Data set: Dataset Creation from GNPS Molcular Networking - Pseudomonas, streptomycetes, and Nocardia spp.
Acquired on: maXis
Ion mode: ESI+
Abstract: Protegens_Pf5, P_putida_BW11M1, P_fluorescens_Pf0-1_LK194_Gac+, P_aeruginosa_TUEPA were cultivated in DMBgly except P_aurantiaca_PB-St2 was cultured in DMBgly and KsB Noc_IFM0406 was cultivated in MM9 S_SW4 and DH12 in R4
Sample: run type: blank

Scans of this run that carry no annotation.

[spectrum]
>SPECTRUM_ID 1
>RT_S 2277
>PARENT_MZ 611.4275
m/z (Th)	RelativeIntensity
611.426	832
609.505	1000
385.129	214
341.137	102
327.225	114
325.212	156
284.268	130
283.263	595
217.082	108
101.071	109

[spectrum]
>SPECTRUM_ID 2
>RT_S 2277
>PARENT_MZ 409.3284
m/z (Th)	RelativeIntensity
409.326	1000
343.224	345
343.127	208
296.199	184
228.236	365
204.061	199
148.961	184
135.003	696
90.977	781
71.085	225

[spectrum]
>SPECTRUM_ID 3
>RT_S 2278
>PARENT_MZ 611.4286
m/z (Th)	RelativeIntensity
611.429	1000
609.507	979
485.290	84
385.128	150
341.137	122
328.231	91
327.227	94
325.212	135
283.264	437
101.071	119

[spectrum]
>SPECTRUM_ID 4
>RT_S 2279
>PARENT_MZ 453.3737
m/z (Th)	RelativeIntensity
453.372	969
451.470	581
450.468	917
394.438	547
380.427	368
268.301	625
226.254	1000
212.237	642
186.224	753
90.976	417

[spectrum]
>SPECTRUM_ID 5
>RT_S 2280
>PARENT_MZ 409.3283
m/z (Th)	RelativeIntensity
409.326	343
407.172	198
343.223	233
229.236	179
228.231	1000
189.017	164
184.888	198
135.003	750
90.977	708
71.086	216

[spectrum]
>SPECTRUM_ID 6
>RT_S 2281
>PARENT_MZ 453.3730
m/z (Th)	RelativeIntensity
453.375	1000
411.442	166
410.433	253
394.444	248
285.186	151
268.301	136
226.252	212
212.237	216
186.224	231
58.065	138

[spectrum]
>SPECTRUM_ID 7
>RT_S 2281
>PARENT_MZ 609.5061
m/z (Th)	RelativeIntensity
609.507	1000
607.468	64
485.288	60
385.132	71
328.229	52
327.226	146
326.216	62
325.213	150
284.266	57
283.263	226

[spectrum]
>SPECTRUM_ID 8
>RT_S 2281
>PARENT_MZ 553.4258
m/z (Th)	RelativeIntensity
551.633	172
550.630	131
387.127	108
385.128	190
354.253	239
353.249	1000
229.197	105
216.885	139
214.889	239
101.071	101

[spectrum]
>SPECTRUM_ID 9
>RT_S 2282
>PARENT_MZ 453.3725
m/z (Th)	RelativeIntensity
453.374	1000
450.461	137
410.436	166
394.440	132
380.425	153
367.416	115
285.186	195
226.253	183
212.238	216
85.101	169

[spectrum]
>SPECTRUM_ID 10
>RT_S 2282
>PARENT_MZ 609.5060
m/z (Th)	RelativeIntensity
609.508	1000
607.602	46
505.335	67
485.288	74
447.294	51
385.129	103
327.227	228
325.211	175
283.265	265
270.977	67

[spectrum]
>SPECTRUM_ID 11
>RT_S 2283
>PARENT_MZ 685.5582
m/z (Th)	RelativeIntensity
685.560	1000
683.584	29
617.507	40
616.501	74
615.497	64
359.030	34
310.283	50
309.280	74
211.088	41
101.071	75

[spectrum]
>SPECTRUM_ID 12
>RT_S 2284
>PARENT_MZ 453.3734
m/z (Th)	RelativeIntensity
453.374	1000
450.468	76
411.439	98
394.442	114
380.422	79
366.411	77
285.187	148
226.255	233
212.238	231
71.085	75

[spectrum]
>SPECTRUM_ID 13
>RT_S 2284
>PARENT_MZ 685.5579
m/z (Th)	RelativeIntensity
685.560	1000
683.579	28
616.499	60
615.494	66
609.403	26
327.233	24
309.279	79
211.087	28
71.085	35
59.049	24

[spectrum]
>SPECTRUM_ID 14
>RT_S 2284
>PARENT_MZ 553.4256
m/z (Th)	RelativeIntensity
551.633	147
550.627	134
387.127	96
385.131	207
355.244	131
354.252	223
353.249	1000
216.885	118
214.889	246
101.071	118

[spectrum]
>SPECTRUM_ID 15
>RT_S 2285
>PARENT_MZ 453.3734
m/z (Th)	RelativeIntensity
453.375	1000
451.402	77
415.302	118
410.432	183
394.440	133
285.186	235
268.299	78
226.253	313
212.238	111
71.086	141

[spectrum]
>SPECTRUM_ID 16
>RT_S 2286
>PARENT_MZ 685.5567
m/z (Th)	RelativeIntensity
685.560	1000
616.498	29
615.498	72
547.470	24
359.033	26
357.998	24
309.281	68
226.953	38
101.071	27
71.085	23

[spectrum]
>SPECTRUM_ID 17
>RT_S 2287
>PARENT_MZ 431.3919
m/z (Th)	RelativeIntensity
429.320	389
264.207	83
263.204	668
230.985	69
226.952	191
217.164	77
158.964	348
90.977	1000
77.005	276
71.086	83

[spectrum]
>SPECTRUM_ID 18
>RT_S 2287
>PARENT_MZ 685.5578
m/z (Th)	RelativeIntensity
685.559	1000
683.580	19
619.526	23
617.512	21
616.505	18
615.497	62
355.067	17
309.279	56
211.086	52
90.977	17

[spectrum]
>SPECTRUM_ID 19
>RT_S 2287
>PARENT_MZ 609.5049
m/z (Th)	RelativeIntensity
609.506	1000
485.288	62
341.136	47
340.356	61
327.228	140
325.211	103
283.264	187
270.975	48
255.232	42
226.952	67

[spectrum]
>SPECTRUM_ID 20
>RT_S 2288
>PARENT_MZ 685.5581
m/z (Th)	RelativeIntensity
685.560	1000
683.632	19
683.575	26
615.496	82
359.028	20
357.997	22
309.279	37
226.953	24
211.087	29
101.072	25

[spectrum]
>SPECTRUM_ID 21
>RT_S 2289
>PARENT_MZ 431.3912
m/z (Th)	RelativeIntensity
429.321	436
311.294	110
264.207	158
263.205	653
226.952	306
217.162	122
158.965	279
90.977	1000
77.006	272
71.085	125

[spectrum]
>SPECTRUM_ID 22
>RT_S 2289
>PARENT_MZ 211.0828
m/z (Th)	RelativeIntensity
194.080	148
193.076	1000
192.068	49
185.071	62
169.076	292

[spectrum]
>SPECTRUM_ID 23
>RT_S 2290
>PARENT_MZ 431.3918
m/z (Th)	RelativeIntensity
431.392	129
429.319	374
264.208	159
263.205	767
226.952	249
158.964	329
90.977	1000
85.100	57
77.005	260
71.085	142

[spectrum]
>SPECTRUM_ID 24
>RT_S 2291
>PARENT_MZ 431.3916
m/z (Th)	RelativeIntensity
431.392	200
429.319	300
264.207	168
263.204	947
226.951	297
217.162	71
158.964	585
90.977	1000
77.006	463
71.085	109

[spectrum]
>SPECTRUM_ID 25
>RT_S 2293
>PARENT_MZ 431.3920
m/z (Th)	RelativeIntensity
431.394	159
429.319	277
264.207	198
263.204	871
226.952	197
217.162	138
158.964	209
90.976	1000
77.006	288
71.085	104

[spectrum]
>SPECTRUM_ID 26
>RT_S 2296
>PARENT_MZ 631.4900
m/z (Th)	RelativeIntensity
631.491	891
564.468	145
563.465	317
309.280	101
226.952	1000
211.086	104
117.092	97
85.102	156
71.086	143
59.049	83

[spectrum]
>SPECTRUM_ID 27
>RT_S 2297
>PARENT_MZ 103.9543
m/z (Th)	RelativeIntensity
102.128	1000
102.092	60
77.039	54
75.092	43
74.096	487
72.081	221
64.927	48
60.064	340
59.059	108
58.065	416

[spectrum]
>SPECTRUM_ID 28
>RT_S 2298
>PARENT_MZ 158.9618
m/z (Th)	RelativeIntensity
143.072	44
115.086	46
115.052	40
91.053	42
90.977	1000
88.079	65
80.058	41
69.069	46
64.978	414
47.943	44

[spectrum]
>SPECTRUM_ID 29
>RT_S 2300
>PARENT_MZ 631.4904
m/z (Th)	RelativeIntensity
631.490	1000
629.460	139
564.467	111
563.465	369
309.279	166
226.952	822
117.091	115
99.117	97
90.977	140
85.101	223

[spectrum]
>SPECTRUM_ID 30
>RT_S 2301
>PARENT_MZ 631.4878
m/z (Th)	RelativeIntensity
631.490	1000
629.463	211
564.466	145
563.464	328
309.279	161
226.952	821
117.091	112
99.117	125
85.101	208
71.086	274
